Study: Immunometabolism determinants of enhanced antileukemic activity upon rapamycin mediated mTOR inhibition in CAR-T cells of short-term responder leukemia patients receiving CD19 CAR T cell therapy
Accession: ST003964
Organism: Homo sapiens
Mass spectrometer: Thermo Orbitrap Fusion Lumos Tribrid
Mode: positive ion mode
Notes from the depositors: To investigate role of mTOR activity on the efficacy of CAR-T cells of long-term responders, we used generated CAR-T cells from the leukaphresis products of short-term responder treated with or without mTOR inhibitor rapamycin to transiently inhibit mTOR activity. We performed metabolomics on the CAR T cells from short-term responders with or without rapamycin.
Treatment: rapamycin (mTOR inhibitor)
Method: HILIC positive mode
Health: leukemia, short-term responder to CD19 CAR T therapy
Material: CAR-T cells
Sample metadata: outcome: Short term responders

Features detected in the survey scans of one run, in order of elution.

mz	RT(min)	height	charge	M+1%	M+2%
551.6316	0.70	1.7e5	-	-	-
254.0241	0.71	1.7e5	-	-	-
102.1311	0.71	1.6e5	-	-	-
346.1314	0.71	1.2e5	-	-	-
250.0253	0.73	5.9e5	-	-	-
126.1107	0.73	3.1e5	-	-	-
81.0447	0.74	6.9e5	-	-	-
125.0710	0.74	3.4e5	-	-	-
144.9754	0.74	2.1e5	-	-	-
392.2279	0.74	1.3e5	-	-	-
165.1134	0.75	4.6e5	-	-	-
368.4248	0.75	1.8e5	-	-	-
103.1310	0.76	9.8e5	-	-	-
290.2692	0.76	1.7e5	-	-	-
335.0107	0.77	2.6e5	-	-	-
454.4254	0.77	2.3e5	-	-	-
213.1131	0.77	1.9e5	-	-	-
122.0812	0.77	1.3e5	-	-	-
277.1911	0.78	1.7e5	-	-	-
272.1503	0.78	1.6e5	-	-	-
394.3526	0.78	1.2e5	-	-	-
337.1428	0.79	1.5e5	-	-	-
364.1421	0.79	1.3e5	-	-	-
253.0205	0.80	1.2e6	-	-	-
100.0757	0.80	6.9e5	-	-	-
336.2018	0.80	1.5e5	-	-	-
193.0064	0.80	1.5e5	-	-	-
293.1749	0.80	1.2e5	-	-	-
121.9662	0.81	1.2e6	-	-	-
210.0091	0.81	4.2e5	-	-	-
266.9251	0.81	3.8e5	-	-	-
268.9234	0.81	2.8e5	-	-	-
156.1383	0.81	1.9e5	-	-	-
108.0808	0.81	1.3e5	-	-	-
224.1759	0.81	1.3e5	-	-	-
330.2639	0.82	2.4e5	-	-	-
227.0094	0.83	1.4e5	-	-	-
139.1230	0.86	7.5e5	-	-	-
230.1400	0.87	3.3e5	-	-	-
232.9982	0.88	3.2e5	-	-	-
102.1309	0.88	1.7e5	-	-	-
432.2381	0.88	1.3e5	-	-	-
102.1316	0.88	1.2e5	-	-	-
97.0396	0.89	1.8e5	-	-	-
191.1543	0.89	1.7e5	-	-	-
103.1311	0.90	9.4e5	-	-	-
104.9923	0.90	3.8e5	-	-	-
440.2675	0.90	3.2e5	-	-	-
235.9132	0.90	2.2e5	-	-	-
186.9938	0.90	2.2e5	-	-	-
144.9905	0.90	2.2e5	-	-	-
212.1645	0.91	1.8e5	-	-	-
363.1720	0.93	4.0e5	1	23	-
218.1541	0.93	1.6e5	-	-	-
492.3235	0.94	1.6e6	1	30	-
419.2347	0.94	7.1e5	1	26	-
116.1070	0.94	2.9e5	-	-	-
533.3499	0.94	1.8e5	-	-	-
157.1699	0.94	1.5e5	-	-	-
898.7835	0.95	1.1e6	1	65	-
872.7682	0.95	5.6e5	1	70	-
896.7685	0.95	4.8e5	1	78	-
870.7530	0.95	3.4e5	1	71	-
846.7528	0.95	3.1e5	-	-	-
820.7383	0.95	2.1e5	-	-	-
894.7531	0.95	1.9e5	-	-	-
300.2018	0.95	1.8e5	-	-	-
115.0754	0.95	1.7e5	-	-	-
848.7689	0.96	8.6e5	1	43	-
874.7829	0.96	6.9e5	1	51	-
822.7535	0.96	3.9e5	-	-	-
549.4877	0.96	2.6e5	-	-	-
214.2529	0.96	1.6e5	-	-	-
621.5457	0.97	9.5e5	1	47	-
577.5189	0.97	7.1e5	1	41	-
684.2028	0.97	6.7e5	1	58	-
721.5063	0.97	6.3e5	1	58	-
665.6082	0.97	5.5e5	1	58	-
308.0260	0.97	5.2e5	-	-	-
850.2499	0.97	4.3e5	-	-	-
551.5033	0.97	3.9e5	-	-	-
852.2494	0.97	3.8e5	-	-	-
607.3916	0.97	3.8e5	-	-	-
851.2510	0.97	3.7e5	-	-	-
683.6160	0.97	2.6e5	1	67	-
164.0069	0.97	1.4e5	-	-	-
607.5660	0.98	1.4e6	1	40	-
121.9661	0.98	1.3e6	-	-	-
642.6032	0.98	9.8e5	1	37	-
579.5343	0.98	9.4e5	1	37	-
281.0510	0.98	9.2e5	-	-	-
776.2314	0.98	8.8e5	1	69	55
322.0780	0.98	8.5e5	-	-	-
415.0370	0.98	7.6e5	1	32	-
628.5509	0.98	4.9e5	1	50	-
359.0285	0.98	4.2e5	-	-	-
614.5710	0.98	3.4e5	-	-	-
300.0617	0.98	3.2e5	-	-	-
603.5346	0.98	2.7e5	-	-	-
181.0335	0.98	2.7e5	-	-	-
196.1445	0.98	1.6e5	-	-	-
698.4987	0.99	1.3e6	1	37	-
355.2844	0.99	1.2e6	-	-	-
605.5504	0.99	7.4e5	1	42	-
446.1210	0.99	6.6e5	-	-	-
178.2868	0.99	6.2e5	-	-	-
447.1178	0.99	4.3e5	-	-	-
672.6138	0.99	3.7e5	-	-	-
461.2450	0.99	3.2e5	-	-	-
340.2929	0.99	3.1e5	-	-	-
593.5139	0.99	2.9e5	-	-	-
343.3117	0.99	2.9e5	-	-	-
670.4678	0.99	2.9e5	-	-	-
482.4050	0.99	2.3e5	-	-	-
220.1697	0.99	2.0e5	-	-	-
136.1122	0.99	1.7e5	-	-	-
429.0888	1.00	9.3e5	1	45	-
70.9242	1.00	8.0e5	-	-	-
717.6426	1.00	7.5e5	-	-	-
105.9536	1.00	6.8e5	-	-	-
72.8161	1.00	5.0e5	-	-	-
144.9889	1.00	4.4e5	-	-	-
337.0235	1.00	3.5e5	-	-	-
159.3256	1.00	3.4e5	-	-	-
678.3309	1.00	3.3e5	-	-	-
159.3292	1.00	2.7e5	-	-	-
70.9230	1.01	1.4e6	-	-	-
445.1199	1.01	1.3e6	-	-	-
653.5712	1.01	9.2e5	1	64	-
72.8148	1.01	8.1e5	-	-	-
393.0863	1.01	7.0e5	-	-	-
391.2844	1.01	5.3e5	-	-	-
123.0998	1.01	4.9e5	-	-	-
95.0604	1.01	4.7e5	-	-	-
185.9588	1.01	4.5e5	-	-	-
682.3629	1.01	4.0e5	-	-	-
515.3377	1.01	3.4e5	-	-	-
224.0632	1.01	3.4e5	-	-	-
145.9792	1.01	3.4e5	-	-	-
163.5823	1.01	2.8e5	-	-	-
248.0590	1.02	1.5e6	-	-	-
297.0826	1.02	1.4e6	1	18	-
688.6084	1.02	1.1e6	1	35	-
339.2893	1.02	1.0e6	-	-	-
462.3239	1.02	8.0e5	-	-	-
463.1308	1.02	5.5e5	-	-	-
149.0233	1.02	4.3e5	-	-	-
373.0807	1.02	3.3e5	-	-	-
436.3635	1.02	3.2e5	-	-	-
225.0607	1.02	3.0e5	-	-	-
71.0345	1.02	2.4e5	-	-	-
159.5767	1.02	1.9e5	-	-	-
147.9775	1.02	1.8e5	-	-	-
548.3006	1.03	1.5e6	1	29	-
420.2771	1.03	1.1e6	-	-	-
81.0447	1.03	8.7e5	-	-	-
314.2690	1.03	5.4e5	-	-	-
480.1572	1.03	3.9e5	-	-	-
251.0816	1.03	3.5e5	-	-	-
379.2378	1.04	1.4e6	-	-	-
361.2221	1.04	8.8e5	-	-	-
100.0757	1.04	6.9e5	-	-	-
311.2583	1.04	5.8e5	-	-	-
163.0753	1.04	5.8e5	-	-	-
263.1279	1.04	5.1e5	-	-	-
387.3105	1.04	4.6e5	-	-	-
325.2738	1.04	4.5e5	-	-	-
337.2741	1.04	4.1e5	-	-	-
565.5668	1.04	4.0e5	-	-	-
659.2864	1.04	3.5e5	-	-	-
876.7994	1.05	1.1e6	1	64	-
365.2221	1.05	1.1e6	-	-	-
415.3419	1.05	1.0e6	-	-	-
466.4099	1.05	9.6e5	-	-	-
524.4520	1.05	8.8e5	-	-	-
279.2319	1.05	8.2e5	-	-	-
741.3999	1.05	8.1e5	-	-	-
98.9842	1.05	7.0e5	-	-	-
564.2950	1.05	6.6e5	-	-	-
299.1620	1.05	5.5e5	-	-	-
582.4939	1.05	4.9e5	-	-	-
537.5353	1.05	4.6e5	-	-	-
305.2479	1.05	4.4e5	-	-	-
407.2788	1.05	3.5e5	-	-	-
309.2427	1.05	3.5e5	-	-	-
385.3467	1.05	3.5e5	-	-	-
457.3036	1.05	3.3e5	-	-	-
333.2453	1.05	3.0e5	-	-	-
126.1107	1.05	2.3e5	-	-	-
622.6131	1.06	1.4e6	1	55	25
673.2814	1.06	1.2e6	1	40	-
283.2269	1.06	9.8e5	-	-	-
251.2006	1.06	9.6e5	-	-	-
674.4622	1.06	9.5e5	-	-	-
628.6026	1.06	9.2e5	-	-	-
653.2998	1.06	8.1e5	-	-	-
482.3320	1.06	8.1e5	-	-	-
646.6132	1.06	7.4e5	-	-	-
265.2162	1.06	7.4e5	-	-	-
670.3272	1.06	7.2e5	-	-	-
323.1856	1.06	7.0e5	-	-	-
540.3745	1.06	6.9e5	-	-	-
850.7836	1.06	6.5e5	1	57	-
237.1851	1.06	5.5e5	-	-	-
286.2381	1.06	5.5e5	-	-	-
413.1957	1.06	5.4e5	-	-	-
424.2907	1.06	5.3e5	-	-	-
275.2371	1.06	4.8e5	-	-	-
620.5972	1.06	4.7e5	-	-	-
307.2634	1.06	4.5e5	-	-	-
294.2065	1.06	3.7e5	-	-	-
310.2014	1.06	3.5e5	-	-	-
293.2113	1.06	3.4e5	-	-	-
339.2531	1.06	3.0e5	-	-	-
311.2219	1.06	3.0e5	-	-	-
370.2949	1.06	2.9e5	-	-	-
111.0917	1.06	2.0e5	-	-	-
259.1693	1.06	1.3e6	-	-	-
566.5503	1.06	1.0e6	1	47	-
149.1325	1.06	9.7e5	-	-	-
319.2296	1.06	8.6e5	-	-	-
398.3416	1.06	8.6e5	-	-	-
602.5866	1.06	7.7e5	-	-	-
255.1954	1.06	6.8e5	-	-	-
175.1481	1.06	6.0e5	-	-	-
121.1012	1.06	5.3e5	-	-	-
594.5822	1.06	5.2e5	-	-	-
147.1168	1.06	4.9e5	-	-	-
647.4588	1.06	4.8e5	-	-	-
358.2587	1.06	4.8e5	-	-	-
618.6180	1.06	4.8e5	-	-	-
254.2115	1.06	4.7e5	-	-	-
339.3004	1.06	4.6e5	-	-	-
309.2788	1.06	4.4e5	-	-	-
395.2426	1.06	4.3e5	-	-	-
636.6293	1.06	4.3e5	-	-	-
576.5709	1.06	4.0e5	-	-	-
449.1488	1.06	3.8e5	-	-	-
195.1380	1.06	3.6e5	-	-	-
621.2739	1.06	3.5e5	-	-	-
689.4253	1.06	3.4e5	-	-	-
272.2222	1.06	3.3e5	-	-	-
634.6124	1.06	3.3e5	-	-	-
93.0699	1.06	3.2e5	-	-	-
353.2684	1.06	3.2e5	-	-	-
75.9273	1.06	2.8e5	-	-	-
416.3008	1.06	2.6e5	-	-	-
616.6021	1.06	2.6e5	-	-	-
307.2270	1.06	2.4e5	-	-	-
658.6497	1.06	2.2e5	-	-	-
173.1325	1.07	1.5e6	-	-	-
91.0542	1.07	1.5e6	-	-	-
333.3000	1.07	1.3e6	-	-	-
163.1481	1.07	1.1e6	-	-	-
81.0698	1.07	1.1e6	-	-	-
439.3396	1.07	9.1e5	-	-	-
181.1588	1.07	8.8e5	-	-	-
123.1168	1.07	8.2e5	-	-	-
391.3417	1.07	7.5e5	-	-	-
211.1693	1.07	7.0e5	-	-	-
364.3420	1.07	7.0e5	-	-	-
227.1643	1.07	6.5e5	-	-	-
518.4930	1.07	6.2e5	-	-	-
131.0855	1.07	5.6e5	-	-	-
282.2793	1.07	5.4e5	-	-	-
341.2323	1.07	5.1e5	-	-	-
543.3427	1.07	4.4e5	-	-	-
189.1122	1.07	4.3e5	-	-	-
379.2956	1.07	4.3e5	-	-	-
267.2319	1.07	3.8e5	-	-	-
245.1749	1.07	3.4e5	-	-	-
323.2584	1.07	3.2e5	-	-	-
114.0914	1.07	3.0e5	-	-	-
422.3849	1.07	2.0e5	-	-	-
671.3584	1.08	1.6e6	1	33	-
103.9554	1.08	1.4e6	-	-	-
319.2844	1.08	1.3e6	1	24	-
408.3685	1.08	1.3e6	1	21	-
354.3368	1.08	1.1e6	-	-	-
133.1012	1.08	1.0e6	-	-	-
337.2012	1.08	8.9e5	-	-	-
600.4318	1.08	8.6e5	-	-	-
284.2949	1.08	8.3e5	-	-	-
492.4775	1.08	6.8e5	-	-	-
123.9644	1.08	6.6e5	-	-	-
397.3675	1.08	6.1e5	-	-	-
415.3783	1.08	5.9e5	-	-	-
356.2792	1.08	4.3e5	-	-	-
111.0805	1.08	4.2e5	-	-	-
534.5243	1.08	4.1e5	-	-	-
536.5034	1.08	3.9e5	-	-	-
643.6061	1.08	3.1e5	-	-	-
162.0087	1.08	3.1e5	-	-	-
127.0753	1.08	2.9e5	-	-	-
274.2741	1.08	2.6e5	-	-	-
311.2945	1.08	2.4e5	-	-	-
109.1012	1.09	1.4e6	-	-	-
387.3470	1.09	1.3e6	-	-	-
80.0495	1.09	8.6e5	-	-	-
369.3363	1.09	8.0e5	-	-	-
149.0961	1.09	7.6e5	-	-	-
97.1012	1.09	7.1e5	-	-	-
404.3734	1.09	6.5e5	-	-	-
79.0416	1.09	6.4e5	-	-	-
137.1325	1.09	6.0e5	-	-	-
111.1168	1.09	4.6e5	-	-	-
151.1481	1.09	3.2e5	-	-	-
247.0938	1.09	3.2e5	-	-	-
297.2792	1.09	3.0e5	-	-	-
153.0910	1.09	2.9e5	-	-	-
283.1904	1.09	2.8e5	-	-	-
165.1637	1.09	2.7e5	-	-	-
305.2688	1.09	2.5e5	-	-	-
249.2578	1.10	1.5e6	-	-	-
377.3259	1.10	1.1e6	-	-	-
411.3473	1.10	1.0e6	-	-	-
308.2799	1.10	8.8e5	-	-	-
291.2533	1.10	8.6e5	-	-	-
368.2642	1.10	8.6e5	-	-	-
256.2636	1.10	6.9e5	-	-	-
159.0804	1.10	6.6e5	-	-	-
400.3058	1.10	5.4e5	-	-	-
368.3157	1.10	4.3e5	-	-	-
471.3681	1.10	4.2e5	-	-	-
366.3216	1.10	3.1e5	-	-	-
409.2799	1.10	2.9e5	-	-	-
556.4052	1.11	1.5e6	1	37	-
352.3211	1.11	1.4e6	1	24	-
506.4051	1.11	1.3e6	1	38	-
397.3324	1.11	1.2e6	-	-	-
614.4477	1.11	6.7e5	-	-	-
229.1436	1.11	6.1e5	-	-	-
227.2006	1.11	3.7e5	-	-	-
349.2947	1.11	3.4e5	-	-	-
394.3160	1.11	2.9e5	-	-	-
158.1540	1.11	2.3e5	-	-	-
199.1694	1.11	2.2e5	-	-	-
124.0869	1.12	1.5e6	-	-	-
407.3369	1.12	1.4e6	-	-	-
335.2793	1.12	1.4e6	-	-	-
336.3264	1.12	1.1e6	1	29	-
120.0887	1.12	7.2e5	-	-	-
418.3531	1.12	6.3e5	-	-	-
509.2799	1.12	6.2e5	-	-	-
421.3527	1.12	5.9e5	-	-	-
444.3319	1.12	5.8e5	-	-	-
385.1774	1.12	5.5e5	-	-	-
337.2377	1.12	3.8e5	-	-	-
458.3485	1.12	3.0e5	-	-	-
413.3263	1.12	2.4e5	-	-	-
611.1569	1.13	6.6e5	-	-	-
410.3477	1.13	5.7e5	-	-	-
401.3264	1.13	5.7e5	-	-	-
326.3050	1.13	4.9e5	-	-	-
410.3112	1.13	4.8e5	-	-	-
235.2421	1.13	4.8e5	-	-	-
99.0553	1.13	2.5e5	-	-	-
431.0683	1.13	1.9e5	-	-	-
263.2370	1.14	1.4e6	-	-	-
674.5044	1.14	1.3e6	-	-	-
341.2687	1.14	9.6e5	-	-	-
382.2800	1.14	8.5e5	1	33	-
245.2264	1.14	6.5e5	-	-	-
270.2429	1.14	6.3e5	-	-	-
523.2217	1.14	5.0e5	-	-	-
101.0597	1.14	3.7e5	-	-	-
187.1119	1.14	3.6e5	-	-	-
500.2440	1.14	3.3e5	-	-	-
239.2372	1.14	2.7e5	-	-	-
353.2686	1.15	1.4e6	-	-	-
343.1882	1.15	8.9e5	-	-	-
379.3053	1.15	7.0e5	-	-	-
156.1131	1.15	6.3e5	-	-	-
97.0648	1.15	6.1e5	-	-	-
324.2380	1.15	5.1e5	-	-	-
417.2031	1.15	5.0e5	-	-	-
106.0651	1.15	4.7e5	-	-	-
454.4254	1.15	4.0e5	-	-	-
488.3583	1.15	3.8e5	-	-	-
227.1280	1.15	3.3e5	-	-	-
242.2118	1.15	3.2e5	-	-	-
546.4363	1.15	3.2e5	-	-	-
313.2376	1.16	8.7e5	-	-	-
451.3627	1.16	8.1e5	-	-	-
453.1671	1.16	7.2e5	-	-	-
207.1591	1.16	6.9e5	-	-	-
104.0621	1.16	5.9e5	-	-	-
105.9535	1.16	5.7e5	-	-	-
103.0542	1.16	5.5e5	-	-	-
117.0698	1.16	5.4e5	-	-	-
115.0542	1.16	5.4e5	-	-	-
330.2638	1.16	4.6e5	-	-	-
103.8022	1.16	4.3e5	-	-	-
228.0197	1.16	4.2e5	-	-	-
277.1072	1.16	3.9e5	-	-	-
438.3427	1.16	3.5e5	-	-	-
289.2569	1.16	2.9e5	-	-	-
404.3008	1.17	1.3e6	1	28	-
295.2270	1.17	1.3e6	-	-	-
431.2063	1.17	1.1e6	-	-	-
